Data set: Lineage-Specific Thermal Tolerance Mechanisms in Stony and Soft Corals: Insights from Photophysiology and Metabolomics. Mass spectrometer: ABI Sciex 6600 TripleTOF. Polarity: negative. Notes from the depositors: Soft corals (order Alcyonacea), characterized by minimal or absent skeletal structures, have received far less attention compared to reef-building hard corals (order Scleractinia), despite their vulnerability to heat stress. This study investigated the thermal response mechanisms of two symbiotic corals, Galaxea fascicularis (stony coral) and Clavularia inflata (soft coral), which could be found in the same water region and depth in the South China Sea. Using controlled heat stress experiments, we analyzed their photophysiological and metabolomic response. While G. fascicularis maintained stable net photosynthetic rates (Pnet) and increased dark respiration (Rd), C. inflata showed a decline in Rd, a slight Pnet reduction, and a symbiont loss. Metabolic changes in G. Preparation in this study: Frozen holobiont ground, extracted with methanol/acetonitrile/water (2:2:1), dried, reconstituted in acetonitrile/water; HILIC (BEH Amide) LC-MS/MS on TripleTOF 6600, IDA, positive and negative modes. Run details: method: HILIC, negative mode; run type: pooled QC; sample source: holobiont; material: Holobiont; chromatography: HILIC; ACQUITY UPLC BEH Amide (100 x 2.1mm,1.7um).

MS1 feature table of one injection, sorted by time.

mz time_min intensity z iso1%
234.044 1.85 3.5e4 1 10
912.584 1.85 2.5e4 1 68
264.063 1.85 1.5e4 - -
572.172 1.85 1.3e4 - -
265.056 1.85 1.2e4 - -
191.019 1.85 1.1e4 - -
821.610 1.85 1.1e4 1 53
300.074 1.85 8.4e3 - -
376.116 1.85 5.7e3 - -
397.185 1.85 5.6e3 - -
363.180 1.85 5.5e3 - -
768.599 1.85 5.5e3 - -
434.108 1.85 5.4e3 - -
517.302 1.85 4.2e3 - -
168.015 1.85 4.1e3 - -
884.616 1.85 4.0e3 - -
261.017 1.85 3.7e3 - -
562.134 1.85 3.7e3 - -
796.247 1.85 3.4e3 - -
148.007 1.86 3.1e4 - -
377.119 1.86 3.1e4 - -
522.271 1.86 2.9e4 - -
754.581 1.86 2.8e4 1 45
337.071 1.86 2.8e4 1 15
378.093 1.86 2.6e4 - -
167.082 1.86 1.4e4 - -
780.590 1.86 1.4e4 1 38
941.620 1.86 9.4e3 1 49
463.153 1.86 8.8e3 - -
321.170 1.86 5.3e3 - -
256.085 1.86 5.3e3 - -
892.605 1.86 4.7e3 - -
601.180 1.86 3.4e3 - -
924.634 1.86 3.3e3 - -
340.150 1.86 3.2e3 - -
117.928 1.86 2.9e3 - -
186.041 1.86 2.7e3 - -
894.591 1.87 2.1e4 1 48
462.117 1.87 2.1e4 - -
857.607 1.87 1.9e4 - -
182.047 1.87 1.9e4 - -
817.570 1.87 1.8e4 1 70
255.061 1.87 1.1e4 - -
653.377 1.87 1.0e4 - -
882.655 1.87 8.1e3 - -
328.114 1.87 5.7e3 - -
139.051 1.87 5.7e3 - -
926.647 1.87 5.6e3 - -
384.109 1.87 4.8e3 - -
879.623 1.87 4.7e3 - -
363.130 1.87 3.9e3 - -
712.197 1.87 3.6e3 - -
476.133 1.87 3.0e3 - -
896.607 1.88 3.7e4 1 56
850.595 1.88 2.5e4 1 61
793.583 1.88 1.8e4 - -
790.550 1.88 1.6e4 1 75
317.211 1.88 9.6e3 - -
276.072 1.88 8.0e3 - -
368.116 1.88 7.4e3 - -
379.104 1.88 7.3e3 - -
245.036 1.88 6.0e3 - -
880.630 1.88 5.8e3 - -
583.358 1.88 5.6e3 - -
1059.646 1.88 5.3e3 - -
841.607 1.88 5.1e3 - -
388.088 1.88 4.3e3 - -
839.591 1.88 4.3e3 - -
507.273 1.88 3.8e3 - -
339.085 1.88 3.7e3 - -
395.169 1.88 3.5e3 - -
244.046 1.88 3.5e3 - -
295.092 1.88 2.9e3 - -
789.547 1.90 1.8e4 - -
365.196 1.90 1.5e4 - -
762.528 1.90 1.4e4 1 39
786.571 1.90 1.4e4 1 47
355.114 1.90 1.4e4 - -
366.196 1.90 7.8e3 - -
256.049 1.90 3.8e3 - -
381.264 1.91 3.4e4 1 24
864.575 1.91 2.3e4 1 58
908.568 1.91 1.8e4 - -
152.037 1.91 9.2e3 - -
711.194 1.91 5.7e3 - -
228.078 1.91 5.5e3 - -
816.549 1.92 3.0e4 1 53
243.044 1.92 2.0e4 - -
138.022 1.92 1.6e4 - -
804.555 1.92 1.2e4 1 45
803.556 1.92 1.2e4 - -
902.601 1.92 1.1e4 1 53
810.562 1.92 1.0e4 - -
811.561 1.92 9.2e3 - -
884.573 1.92 8.9e3 - -
212.057 1.92 7.2e3 - -
766.571 1.92 7.1e3 - -
681.488 1.92 5.7e3 - -
809.579 1.92 5.6e3 - -
707.500 1.92 5.0e3 - -
915.598 1.92 4.0e3 - -
414.096 1.92 2.6e3 - -
866.587 1.93 1.8e4 1 62
775.533 1.93 1.4e4 1 60
993.563 1.93 1.2e4 - -
283.068 1.93 3.8e3 - -
822.561 1.93 3.0e3 - -
772.556 1.94 1.3e4 1 49
968.535 1.94 3.7e3 - -
858.606 1.95 3.7e4 - -
144.012 1.95 1.2e4 - -
969.569 1.95 5.1e3 - -
373.071 1.96 3.2e4 1 19
840.578 1.96 2.0e4 1 54
838.566 1.96 1.3e4 1 60
860.604 1.96 1.3e4 - -
844.594 1.96 1.2e4 1 59
861.588 1.96 8.7e3 - -
323.018 1.96 5.5e3 - -
606.359 1.96 4.3e3 - -
874.609 1.96 3.9e3 - -
836.572 1.96 3.9e3 - -
344.143 1.96 3.7e3 - -
388.160 1.96 3.1e3 - -
849.582 1.96 2.9e3 - -
888.594 1.96 2.7e3 1 77
284.267 1.96 2.4e3 - -
174.042 1.96 2.4e3 - -
303.232 1.96 2.3e3 - -
603.340 1.96 2.1e3 - -
394.295 1.97 3.4e4 1 22
157.123 1.97 8.9e3 - -
862.576 1.97 7.2e3 - -
337.102 1.97 4.1e3 - -
996.556 1.97 3.9e3 - -
920.646 1.97 3.3e3 - -
121.029 1.97 3.2e3 - -
245.058 1.97 3.0e3 - -
304.069 1.97 2.8e3 - -
887.574 1.97 2.8e3 - -
740.507 1.97 2.7e3 - -
848.596 1.97 2.6e3 - -
227.201 1.97 2.4e3 - -
567.140 1.99 2.4e4 - -
94.981 1.99 1.7e4 - -
832.592 1.99 1.6e4 1 48
483.270 1.99 1.1e4 1 25
1019.536 1.99 6.6e3 - -
242.175 1.99 5.8e3 - -
415.098 1.99 5.4e3 - -
442.091 1.99 4.5e3 - -
251.102 1.99 4.3e3 - -
673.342 1.99 2.9e3 - -
293.175 1.99 2.3e3 - -
342.128 2.00 2.9e4 1 20
798.562 2.00 1.6e4 1 50
166.017 2.00 1.3e4 - -
605.355 2.00 1.2e4 - -
993.554 2.00 1.1e4 - -
607.182 2.00 1.0e4 1 56
267.124 2.00 9.0e3 - -
806.585 2.00 7.6e3 1 63
112.040 2.00 3.0e3 - -
377.155 2.00 2.5e3 - -
398.191 2.00 2.4e3 - -
905.529 2.00 2.4e3 - -
804.607 2.01 2.1e4 1 50
816.569 2.01 1.8e4 - -
818.586 2.01 1.5e4 1 55
193.028 2.01 1.3e4 - -
503.324 2.01 1.3e4 1 28
280.077 2.01 1.2e4 - -
525.271 2.01 1.1e4 1 39
739.429 2.01 6.1e3 - -
772.514 2.01 5.1e3 - -
578.329 2.01 4.6e3 - -
143.107 2.01 3.4e3 - -
279.065 2.02 4.2e4 - -
667.204 2.02 2.5e4 1 57
803.593 2.02 1.0e4 - -
255.053 2.02 9.5e3 - -
1020.549 2.02 8.2e3 - -
568.143 2.02 7.1e3 1 33
237.036 2.02 5.5e3 - -
670.202 2.02 4.7e3 - -
683.367 2.02 3.8e3 - -
375.079 2.02 3.1e3 - -
550.310 2.02 2.4e3 - -
482.258 2.02 2.3e3 - -
153.066 2.03 2.3e4 1 9
253.093 2.03 6.2e3 - -
1018.529 2.03 6.2e3 - -
187.054 2.03 3.7e3 - -
792.251 2.03 3.1e3 - -
512.133 2.04 1.4e4 1 31
126.056 2.04 1.4e4 - -
969.530 2.04 1.0e4 - -
776.576 2.04 9.2e3 1 39
544.164 2.04 8.7e3 - -
299.070 2.04 7.8e3 1 27
527.209 2.04 7.4e3 1 41
281.072 2.04 6.2e3 - -
523.253 2.04 6.2e3 - -
971.542 2.04 6.0e3 1 56
792.553 2.04 5.4e3 - -
430.133 2.04 4.2e3 - -
485.175 2.04 3.9e3 - -
328.100 2.04 3.9e3 - -
438.157 2.04 3.7e3 - -
331.108 2.04 3.6e3 - -
433.123 2.04 3.6e3 - -
655.333 2.04 3.5e3 - -
361.071 2.04 3.2e3 - -
416.058 2.04 2.6e3 - -
1130.569 2.04 2.5e3 - -
780.198 2.04 2.3e3 - -
477.308 2.05 3.1e4 1 29
492.308 2.05 2.4e4 1 27
790.557 2.05 1.3e4 - -
174.003 2.05 1.0e4 - -
326.081 2.05 9.0e3 1 28
764.354 2.05 7.5e3 - -
233.024 2.05 7.1e3 - -
340.104 2.05 4.5e3 - -
316.050 2.05 4.5e3 - -
207.983 2.05 4.1e3 - -
482.144 2.05 3.7e3 - -
558.138 2.05 3.4e3 - -
140.010 2.05 3.1e3 - -
554.274 2.05 2.9e3 - -
190.017 2.05 2.8e3 - -
840.217 2.05 2.6e3 - -
401.101 2.05 2.4e3 - -
830.508 2.05 2.3e3 - -
79.957 2.07 1.5e4 - -
76.970 2.07 1.2e4 - -
235.003 2.07 9.6e3 - -
744.481 2.07 5.2e3 - -
556.123 2.07 4.1e3 - -
157.991 2.08 3.5e4 1 6
685.491 2.08 8.6e3 1 47
339.119 2.08 7.0e3 - -
490.292 2.08 6.6e3 - -
215.038 2.08 4.8e3 - -
601.268 2.08 3.1e3 - -
428.060 2.08 2.6e3 - -
368.091 2.08 2.3e3 - -
175.024 2.09 7.5e3 - -
162.022 2.09 5.2e3 - -
518.034 2.09 4.6e3 - -
236.993 2.09 3.2e3 - -
254.011 2.09 2.5e3 - -
637.327 2.10 1.3e4 1 36
577.320 2.10 1.3e4 - -
232.028 2.10 1.0e4 - -
155.081 2.10 6.5e3 - -
138.055 2.10 4.6e3 - -
446.104 2.10 4.6e3 - -
289.030 2.10 3.5e3 - -
453.094 2.10 2.7e3 - -
248.188 2.10 2.7e3 - -
380.107 2.10 2.5e3 - -
198.040 2.10 2.2e3 - -
173.008 2.11 1.9e4 - -
728.297 2.11 1.4e4 1 32
240.018 2.11 1.0e4 - -
330.082 2.11 5.1e3 - -
211.061 2.11 5.0e3 - -
499.120 2.11 4.6e3 - -
703.164 2.11 2.8e3 - -
385.013 2.11 2.2e3 - -
895.527 2.12 7.5e3 1 51
447.107 2.12 5.3e3 1 45
239.065 2.12 4.9e3 - -
945.527 2.12 3.4e3 - -
1001.573 2.12 2.6e3 - -
585.289 2.12 2.4e3 - -
832.571 2.13 2.2e4 - -
680.512 2.13 1.9e4 1 45
862.607 2.13 4.7e3 - -
546.337 2.13 2.7e3 - -
257.077 2.13 2.6e3 - -
362.068 2.13 2.5e3 - -
923.559 2.14 8.9e3 1 62
312.071 2.14 6.4e3 - -
174.993 2.14 3.5e3 - -
215.034 2.14 3.1e3 - -
862.616 2.14 2.8e3 - -
271.176 2.14 2.5e3 - -
588.263 2.14 2.2e3 - -
972.544 2.14 2.2e3 - -
627.283 2.15 7.4e3 1 43
635.366 2.17 2.9e4 1 35
791.568 2.17 1.7e4 1 54
530.143 2.17 1.5e4 1 27
789.552 2.17 6.8e3 - -
983.574 2.17 6.5e3 1 64
717.263 2.17 3.5e3 - -
322.099 2.17 2.4e3 - -
1043.543 2.18 2.9e4 1 60
377.232 2.18 2.3e4 1 23
165.055 2.18 1.7e4 - -
390.154 2.18 1.2e4 1 26
304.094 2.18 7.2e3 - -
834.579 2.18 6.0e3 - -
702.458 2.18 5.9e3 1 43
278.104 2.18 4.9e3 - -
623.357 2.18 4.7e3 - -
147.044 2.18 4.5e3 - -
604.261 2.18 4.5e3 - -
934.580 2.18 4.4e3 - -
633.351 2.18 4.1e3 - -
606.275 2.18 4.1e3 - -
1046.564 2.18 3.8e3 - -
1022.562 2.18 3.8e3 - -
368.090 2.18 3.5e3 - -
580.381 2.18 3.3e3 - -
411.237 2.18 2.8e3 - -
762.526 2.18 2.7e3 - -
964.687 2.18 2.2e3 - -
345.091 2.18 2.2e3 - -
763.538 2.19 2.1e4 1 61
462.297 2.19 1.6e4 1 33
553.123 2.19 1.2e4 1 27
265.108 2.19 6.4e3 - -
761.524 2.19 3.2e3 - -
706.285 2.19 3.1e3 - -
775.344 2.19 2.9e3 - -
398.194 2.19 2.4e3 - -
422.975 2.20 4.0e4 1 13
684.266 2.20 3.8e4 1 34
577.243 2.20 1.9e4 1 34
142.087 2.20 1.4e4 - -
541.264 2.20 1.4e4 1 34
1015.562 2.20 1.2e4 1 67
804.546 2.20 8.4e3 1 47
936.652 2.20 6.8e3 - -
582.396 2.20 5.5e3 - -
239.128 2.20 3.7e3 - -
305.175 2.20 3.4e3 - -
877.616 2.20 3.1e3 - -
863.556 2.20 3.0e3 - -
383.204 2.20 2.2e3 - -
796.559 2.21 2.8e4 1 49
1019.560 2.21 2.5e4 1 81
311.045 2.21 2.2e4 1 15
955.542 2.21 1.9e4 1 56
243.044 2.21 1.1e4 - -
277.107 2.21 8.2e3 - -
601.270 2.21 3.7e3 - -
256.236 2.21 3.5e3 - -
807.493 2.21 3.2e3 - -
543.279 2.22 1.5e4 1 32
144.012 2.22 1.2e4 - -
968.717 2.22 1.2e4 1 71
558.398 2.22 3.6e3 - -
407.130 2.22 3.1e3 - -
933.580 2.23 2.4e4 1 46
174.041 2.23 1.6e4 1 12
993.542 2.23 1.6e4 - -
516.128 2.23 6.6e3 - -
907.569 2.23 6.4e3 - -
996.546 2.23 5.0e3 - -
699.357 2.23 4.9e3 - -
806.572 2.23 4.4e3 - -
424.974 2.23 4.1e3 - -
762.537 2.23 3.6e3 - -
846.581 2.23 3.4e3 - -
127.999 2.23 3.1e3 - -
916.592 2.23 2.7e3 - -
891.592 2.23 2.5e3 - -
293.175 2.23 2.2e3 - -
997.556 2.24 2.5e4 1 64
141.055 2.24 6.6e3 - -
848.583 2.24 5.7e3 - -
910.562 2.24 5.7e3 - -
556.378 2.24 5.5e3 1 42
920.646 2.24 4.2e3 1 51
673.494 2.24 2.2e3 - -
230.140 2.24 2.2e3 - -
309.133 2.25 3.6e4 1 16
776.559 2.25 3.6e4 1 45
878.624 2.25 3.2e4 1 52
880.636 2.25 3.1e4 1 52
774.543 2.25 1.6e4 1 43
904.594 2.25 1.2e4 1 55
532.384 2.25 9.3e3 1 31
876.614 2.25 5.8e3 - -
758.496 2.25 3.9e3 - -
772.522 2.25 3.8e3 - -
927.645 2.25 2.8e3 - -
954.674 2.25 2.7e3 - -
882.654 2.27 4.2e4 1 57
171.102 2.27 3.4e4 1 11
892.606 2.27 2.4e4 1 58
841.607 2.27 1.6e4 - -
939.607 2.27 1.4e4 1 79
822.568 2.27 9.9e3 1 55
937.595 2.27 9.4e3 - -
885.641 2.27 6.1e3 - -
